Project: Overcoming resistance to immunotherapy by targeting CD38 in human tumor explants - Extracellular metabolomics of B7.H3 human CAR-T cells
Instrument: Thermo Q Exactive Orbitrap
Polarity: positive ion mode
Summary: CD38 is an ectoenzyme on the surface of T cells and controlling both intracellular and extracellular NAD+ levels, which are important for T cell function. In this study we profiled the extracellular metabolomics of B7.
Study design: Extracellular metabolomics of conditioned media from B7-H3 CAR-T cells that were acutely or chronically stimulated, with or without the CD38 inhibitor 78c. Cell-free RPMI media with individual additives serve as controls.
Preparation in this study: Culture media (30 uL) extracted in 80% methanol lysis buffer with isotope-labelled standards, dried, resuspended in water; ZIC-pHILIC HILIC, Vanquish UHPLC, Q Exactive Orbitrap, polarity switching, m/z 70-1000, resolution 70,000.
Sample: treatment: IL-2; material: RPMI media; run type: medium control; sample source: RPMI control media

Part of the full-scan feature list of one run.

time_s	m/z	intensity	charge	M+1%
23	99.067	3.4e5	-	-
23	146.093	3.4e5	-	-
23	185.104	3.3e5	-	-
23	172.108	3.0e5	-	-
38	98.071	3.1e6	-	-
38	137.082	2.7e6	-	-
38	101.071	1.8e6	-	-
38	179.093	1.3e6	-	-
38	123.067	9.5e5	-	-
38	155.093	9.2e5	-	-
38	117.066	8.8e5	-	-
38	102.066	7.6e5	-	-
38	169.109	7.6e5	-	-
38	141.077	6.9e5	-	-
38	194.104	6.9e5	-	-
38	176.093	5.5e5	-	-
38	220.119	5.5e5	-	-
38	206.104	5.1e5	-	-
38	178.109	4.8e5	-	-
38	209.104	4.7e5	-	-
38	208.119	4.6e5	-	-
38	232.119	4.3e5	-	-
38	218.104	4.0e5	-	-
38	124.051	3.6e5	-	-
38	217.120	3.0e5	-	-
38	236.114	3.0e5	-	-
38	234.135	2.9e5	-	-
38	183.124	2.9e5	-	-
42	103.087	3.8e5	-	-
46	207.018	5.7e5	-	-
60	137.082	2.3e6	-	-
60	194.104	5.1e5	-	-
64	98.071	3.0e6	-	-
64	101.071	1.5e6	-	-
64	153.077	7.6e5	-	-
64	117.066	7.6e5	-	-
64	145.097	7.0e5	-	-
64	102.066	7.0e5	-	-
64	116.082	4.6e5	-	-
64	183.088	4.3e5	-	-
64	89.071	3.4e5	-	-
64	211.119	3.2e5	-	-
64	171.088	3.1e5	-	-
64	127.062	3.0e5	-	-
71	137.082	2.0e6	-	-
71	193.109	8.0e5	-	-
71	123.067	6.5e5	-	-
71	191.093	5.5e5	-	-
71	211.181	5.0e5	-	-
71	194.104	4.2e5	-	-
71	178.109	3.7e5	-	-
71	223.119	2.9e5	-	-
74	85.076	1.5e6	-	-
74	103.087	6.3e5	-	-
76	144.982	5.4e5	-	-
79	85.076	9.2e5	-	-
79	103.087	4.0e5	-	-
91	137.082	1.2e6	-	-
91	155.093	6.0e5	-	-
91	141.077	5.0e5	-	-
91	194.104	3.3e5	-	-
91	116.082	3.3e5	-	-
91	131.082	3.0e5	-	-
95	123.067	4.8e5	-	-
95	220.119	3.4e5	-	-
95	209.104	3.3e5	-	-
96	638.337	1.8e6	1	38
96	702.214	1.0e6	-	-
96	776.232	8.2e5	1	65
96	621.310	8.0e5	1	41
96	381.298	5.4e5	-	-
96	665.533	3.5e5	-	-
98	554.176	1.2e6	1	46
98	637.306	1.1e6	1	32
98	548.302	9.7e5	1	39
98	531.275	9.3e5	1	36
98	934.641	8.2e5	1	68
98	586.541	5.9e5	1	50
98	419.316	4.2e5	-	-
98	591.497	3.3e5	-	-
98	801.553	3.3e5	-	-
98	619.527	3.2e5	-	-
99	836.615	3.0e6	1	54
99	119.085	3.0e6	-	-
99	806.570	2.9e6	1	48
99	784.585	1.9e6	1	50
99	663.454	1.6e6	-	-
99	680.480	1.5e6	1	54
99	504.321	1.4e6	1	26
99	664.461	1.3e6	1	28
99	371.101	1.2e6	1	30
99	369.352	1.2e6	1	36
99	660.578	1.1e6	1	40
99	223.064	1.1e6	-	-
99	832.586	1.0e6	1	59
99	455.335	8.9e5	1	27
99	359.316	8.7e5	-	-
99	297.082	8.7e5	-	-
99	703.214	7.9e5	1	61
99	747.594	7.8e5	1	47
99	548.347	5.3e5	1	35
99	746.603	5.2e5	-	-
99	850.251	5.1e5	1	69
99	463.131	5.1e5	1	34
99	752.515	4.7e5	1	44
99	376.342	3.9e5	-	-
99	592.373	3.8e5	-	-
99	780.553	3.6e5	-	-
99	610.184	3.5e5	-	-
99	600.469	3.5e5	-	-
99	790.576	3.3e5	1	67
99	636.399	3.2e5	-	-
99	84.509	3.0e5	-	-
99	924.270	2.9e5	-	-
100	719.561	2.4e6	1	41
100	812.615	2.3e6	1	45
100	450.379	2.3e6	1	36
100	758.569	2.3e6	1	45
100	741.640	2.0e6	-	-
100	782.569	2.0e6	1	47
100	628.183	1.9e6	1	39
100	486.346	1.7e6	1	29
100	480.316	1.6e6	1	31
100	313.274	1.6e6	-	-
100	460.294	1.6e6	1	26
100	691.529	1.6e6	1	43
100	415.342	1.5e6	1	23
100	811.667	1.2e6	1	44
100	468.390	1.2e6	1	22
100	380.337	1.0e6	-	-
100	813.683	1.0e6	1	41
100	576.411	9.5e5	1	34
100	341.305	9.4e5	1	24
100	399.251	9.3e5	-	-
100	620.437	9.2e5	1	52
100	331.284	9.2e5	-	-
100	79.400	8.4e5	-	-
100	388.314	8.2e5	-	-
100	566.303	8.2e5	1	26
100	389.112	8.1e5	1	27
100	614.571	8.1e5	1	46
100	416.267	7.6e5	-	-
100	433.352	7.5e5	-	-
100	729.590	7.4e5	-	-
100	785.652	7.2e5	1	52
100	336.311	6.8e5	-	-
100	792.589	6.6e5	1	50
100	512.416	6.5e5	1	30
100	488.359	6.3e5	-	-
100	746.569	6.2e5	-	-
100	708.488	6.2e5	1	44
100	774.600	6.2e5	-	-
100	688.609	6.0e5	1	44
100	718.565	5.5e5	-	-
100	731.606	5.5e5	-	-
100	679.566	5.3e5	1	59
100	319.284	5.2e5	-	-
100	79.399	5.1e5	-	-
100	438.379	5.0e5	-	-
100	772.584	5.0e5	1	46
100	388.379	5.0e5	-	-
100	474.310	4.6e5	-	-
100	482.406	4.6e5	-	-
100	479.320	4.4e5	-	-
100	734.569	4.3e5	1	50
100	794.604	4.2e5	-	-
100	556.442	4.0e5	-	-
100	394.352	3.9e5	-	-
100	363.310	3.8e5	-	-
100	79.511	3.7e5	-	-
100	458.315	3.5e5	-	-
100	441.338	3.5e5	-	-
100	796.541	3.4e5	-	-
100	348.311	3.2e5	-	-
100	766.574	3.2e5	-	-
100	420.331	3.1e5	-	-
100	822.600	3.1e5	-	-
100	480.158	3.1e5	-	-
100	697.578	3.0e5	-	-
101	452.285	2.2e6	1	23
101	701.559	1.6e6	1	41
101	405.321	1.4e6	1	30
101	732.554	1.2e6	1	36
101	424.364	1.0e6	1	24
101	532.385	8.0e5	1	32
101	818.576	7.7e5	1	43
101	76.285	6.3e5	-	-
101	451.289	5.8e5	-	-
101	520.510	5.7e5	-	-
101	584.243	5.3e5	-	-
101	817.584	4.9e5	-	-
101	732.612	4.4e5	-	-
101	744.591	4.3e5	1	55
101	689.557	3.9e5	-	-
101	526.432	3.2e5	-	-
101	669.547	3.0e5	-	-
102	355.284	2.2e6	1	26
102	413.307	9.0e5	-	-
102	444.332	4.9e5	-	-
102	675.543	4.7e5	-	-
102	76.284	4.0e5	-	-
102	797.538	3.9e5	-	-
102	735.534	2.9e5	-	-
103	387.310	3.0e6	-	-
103	770.501	2.8e6	1	46
103	427.303	1.9e6	1	22
103	390.321	1.5e6	-	-
103	798.533	1.5e6	1	44
103	373.295	1.1e6	-	-
103	395.277	6.9e5	-	-
103	790.544	5.5e5	1	56
103	730.596	4.5e5	-	-
103	690.532	4.4e5	-	-
103	357.147	4.1e5	-	-
103	184.073	4.0e5	-	-
103	314.277	3.9e5	-	-
103	343.132	3.1e5	-	-
103	670.383	3.1e5	-	-
103	439.200	2.9e5	-	-
105	343.154	1.4e6	1	20
105	397.201	1.1e6	1	28
105	457.239	5.5e5	-	-
105	519.186	5.1e5	-	-
105	743.278	5.0e5	-	-
105	404.301	4.2e5	-	-
105	299.149	4.1e5	-	-
105	753.474	3.9e5	-	-
105	448.329	3.1e5	-	-
106	362.290	2.2e6	1	21
106	345.264	1.4e6	1	19
106	329.005	1.0e6	-	-
106	453.168	1.0e6	-	-
106	380.279	9.9e5	-	-
106	651.535	4.6e5	-	-
106	388.197	4.0e5	-	-
106	404.219	3.9e5	-	-
106	253.216	3.6e5	-	-
106	356.278	3.4e5	-	-
106	117.070	2.9e5	-	-
107	98.071	2.8e6	-	-
107	295.117	8.5e5	-	-
107	769.505	7.1e5	-	-
107	535.217	3.9e5	-	-
107	634.375	3.7e5	-	-
107	376.269	3.2e5	-	-
108	135.080	2.5e6	1	13
108	86.096	1.6e6	-	-
108	352.160	1.2e6	-	-
108	367.246	1.2e6	1	20
108	120.089	8.2e5	-	-
108	596.364	8.2e5	1	43
108	473.265	7.9e5	-	-
108	107.086	7.4e5	-	-
108	487.281	6.7e5	-	-
108	341.232	5.4e5	-	-
108	431.161	5.0e5	-	-
108	369.263	4.2e5	-	-
108	353.267	4.2e5	-	-
108	391.325	3.7e5	-	-
108	331.002	3.6e5	-	-
108	275.113	3.5e5	-	-
108	624.395	3.0e5	-	-
108	505.412	2.9e5	-	-
109	387.193	1.7e6	-	-
109	460.270	1.6e6	1	35
109	327.232	1.3e6	1	25
109	536.213	1.3e6	1	37
109	484.191	1.3e6	1	31
109	343.227	1.2e6	1	24
109	441.208	1.2e6	1	29
109	458.234	1.0e6	-	-
109	360.181	9.0e5	-	-
109	330.264	7.9e5	-	-
109	383.219	7.0e5	-	-
109	321.242	6.6e5	-	-
109	345.242	6.6e5	-	-
109	361.237	6.0e5	-	-
109	354.263	5.9e5	-	-
109	303.231	5.8e5	-	-
109	518.276	4.8e5	-	-
109	485.269	4.4e5	-	-
109	235.165	4.3e5	-	-
109	359.164	4.0e5	-	-
109	299.222	3.8e5	-	-
109	381.225	3.5e5	-	-
109	385.235	3.4e5	-	-
109	329.268	3.3e5	-	-
109	545.344	3.3e5	-	-
109	339.289	2.9e5	-	-
110	106.014	2.9e6	-	-
110	105.034	1.8e6	-	-
110	570.356	1.5e6	1	34
110	327.008	1.1e6	-	-
110	319.226	9.8e5	-	-
110	297.242	8.9e5	-	-
110	325.216	8.1e5	-	-
110	546.356	8.0e5	-	-
110	285.206	6.7e5	-	-
110	271.227	6.3e5	-	-
110	500.278	6.0e5	-	-
110	276.196	6.0e5	-	-
110	171.138	5.7e5	-	-
110	341.211	5.5e5	-	-
110	299.258	5.4e5	-	-
110	288.253	4.9e5	-	-
110	290.171	4.3e5	-	-
110	394.259	3.2e5	-	-
110	441.240	3.2e5	-	-
110	379.212	3.1e5	-	-
110	440.213	2.9e5	-	-
111	162.076	2.2e6	-	-
111	316.212	1.7e6	-	-
111	568.340	1.0e6	1	39
111	345.275	9.8e5	-	-
111	510.356	8.9e5	-	-
111	359.221	8.4e5	-	-
111	337.237	6.9e5	-	-
111	301.216	5.9e5	-	-
111	396.274	5.7e5	-	-
111	147.040	4.1e5	-	-
111	280.136	3.5e5	-	-
111	195.138	3.1e5	-	-
111	265.180	2.9e5	-	-
113	244.227	1.5e6	-	-
113	351.180	1.4e6	-	-
113	192.139	1.2e6	-	-
113	239.128	1.2e6	-	-
113	459.251	1.0e6	-	-
113	544.340	1.0e6	-	-
113	335.220	1.0e6	-	-
113	267.195	9.1e5	-	-
113	696.438	8.7e5	-	-
113	606.345	8.7e5	1	32
113	269.211	8.2e5	-	-
113	476.278	7.8e5	-	-
113	243.183	6.7e5	-	-
113	279.232	6.3e5	-	-
113	277.216	5.4e5	-	-
113	357.206	5.1e5	-	-
113	240.121	4.9e5	-	-
113	375.216	4.6e5	-	-
113	423.275	4.3e5	-	-
113	238.180	4.3e5	-	-
113	281.174	4.2e5	-	-
113	508.377	4.0e5	-	-
113	123.081	3.8e5	-	-
113	235.154	3.7e5	-	-
113	333.205	3.5e5	-	-
113	251.201	3.5e5	-	-
113	283.190	3.5e5	-	-
113	229.199	3.4e5	-	-
113	167.107	3.3e5	-	-
113	249.185	3.2e5	-	-
113	225.149	3.1e5	-	-
114	104.107	2.9e6	-	-
114	331.248	1.7e6	-	-
114	295.227	1.6e6	-	-
114	313.237	1.1e6	-	-
114	353.230	1.1e6	-	-
114	307.188	7.5e5	-	-
114	508.340	5.1e5	-	-
114	311.222	4.6e5	-	-
114	255.159	4.6e5	-	-
114	483.251	4.4e5	-	-
114	309.227	4.0e5	-	-
114	293.210	4.0e5	-	-
114	263.164	3.7e5	-	-
114	269.138	3.7e5	-	-
114	101.060	3.6e5	-	-
114	351.216	3.2e5	-	-
115	137.082	1.3e6	-	-
115	122.071	1.3e6	-	-
115	97.076	1.1e6	-	-
115	390.071	6.4e5	-	-
115	296.131	6.2e5	-	-
115	163.133	5.3e5	-	-
115	168.113	4.3e5	-	-
115	142.098	3.7e5	-	-
116	211.097	9.3e5	-	-
116	740.464	6.6e5	-	-
117	652.412	2.1e6	-	-
117	523.360	2.1e6	-	-
117	251.185	1.7e6	-	-
117	464.283	1.5e6	-	-
117	500.305	1.3e6	-	-
117	468.309	1.1e6	-	-
117	130.065	8.9e5	-	-
118	564.359	3.1e6	1	34
118	198.053	2.3e6	-	-
118	608.386	2.2e6	1	34
118	393.159	2.1e6	-	-
118	505.212	1.8e6	-	-
118	465.287	1.0e6	-	-
118	289.100	4.7e5	-	-
119	210.149	2.6e6	-	-
119	98.071	2.5e6	-	-
119	76.798	2.5e6	-	-
119	83.775	2.2e6	-	-
119	517.331	2.1e6	-	-
119	120.081	1.9e6	-	-
